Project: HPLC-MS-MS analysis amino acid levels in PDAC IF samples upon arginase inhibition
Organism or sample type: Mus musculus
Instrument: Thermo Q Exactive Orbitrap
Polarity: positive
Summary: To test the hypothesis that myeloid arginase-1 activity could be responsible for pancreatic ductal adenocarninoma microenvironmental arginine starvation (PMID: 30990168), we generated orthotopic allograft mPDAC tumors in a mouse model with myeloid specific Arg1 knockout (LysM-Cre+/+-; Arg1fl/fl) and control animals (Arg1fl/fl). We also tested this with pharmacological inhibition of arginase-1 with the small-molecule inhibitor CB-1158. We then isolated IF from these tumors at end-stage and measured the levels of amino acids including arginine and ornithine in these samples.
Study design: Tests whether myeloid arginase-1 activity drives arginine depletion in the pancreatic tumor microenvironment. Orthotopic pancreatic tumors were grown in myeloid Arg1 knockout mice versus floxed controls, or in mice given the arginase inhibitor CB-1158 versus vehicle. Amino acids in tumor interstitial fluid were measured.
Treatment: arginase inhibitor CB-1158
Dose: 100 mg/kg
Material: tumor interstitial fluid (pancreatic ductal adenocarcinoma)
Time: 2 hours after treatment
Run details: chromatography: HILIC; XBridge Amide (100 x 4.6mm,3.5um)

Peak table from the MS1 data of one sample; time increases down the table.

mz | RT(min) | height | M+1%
227.1134 | 8.24 | 6.8e4 | -
286.9313 | 8.24 | 6.8e4 | -
290.0331 | 8.24 | 6.5e4 | -
302.9051 | 8.24 | 5.8e4 | -
145.0493 | 8.24 | 5.8e4 | -
212.1224 | 8.24 | 5.5e4 | -
190.1182 | 8.24 | 5.2e4 | -
261.1302 | 8.24 | 4.5e4 | -
208.1621 | 8.24 | 4.4e4 | -
147.1620 | 8.24 | 4.2e4 | -
151.0862 | 8.24 | 3.7e4 | -
459.1011 | 8.24 | 3.6e4 | -
101.0709 | 8.26 | 7.3e5 | -
203.1387 | 8.26 | 6.0e5 | 10
117.1020 | 8.26 | 5.7e4 | -
227.2226 | 8.29 | 2.7e5 | 13
134.1173 | 8.29 | 1.5e5 | -
431.1400 | 8.29 | 8.1e4 | -
301.0287 | 8.29 | 5.4e4 | -
256.9821 | 8.29 | 4.2e4 | -
184.1804 | 8.29 | 3.6e4 | -
227.1748 | 8.29 | 3.6e4 | -
125.1070 | 8.29 | 3.4e4 | -
180.0897 | 8.31 | 1.0e5 | -
112.8955 | 8.33 | 4.1e5 | -
161.0918 | 8.33 | 2.5e5 | -
78.9555 | 8.33 | 1.5e5 | -
158.1537 | 8.33 | 1.4e5 | -
227.1386 | 8.33 | 1.1e5 | -
217.1179 | 8.33 | 8.2e4 | -
288.0741 | 8.33 | 8.2e4 | -
140.0680 | 8.33 | 8.1e4 | -
217.1041 | 8.33 | 3.4e4 | -
257.0028 | 8.36 | 4.2e5 | -
96.9217 | 8.36 | 4.2e5 | -
222.0046 | 8.36 | 3.4e5 | -
124.0868 | 8.36 | 3.3e5 | -
202.9690 | 8.36 | 2.5e5 | -
146.0187 | 8.36 | 2.5e5 | -
332.0943 | 8.36 | 2.3e5 | -
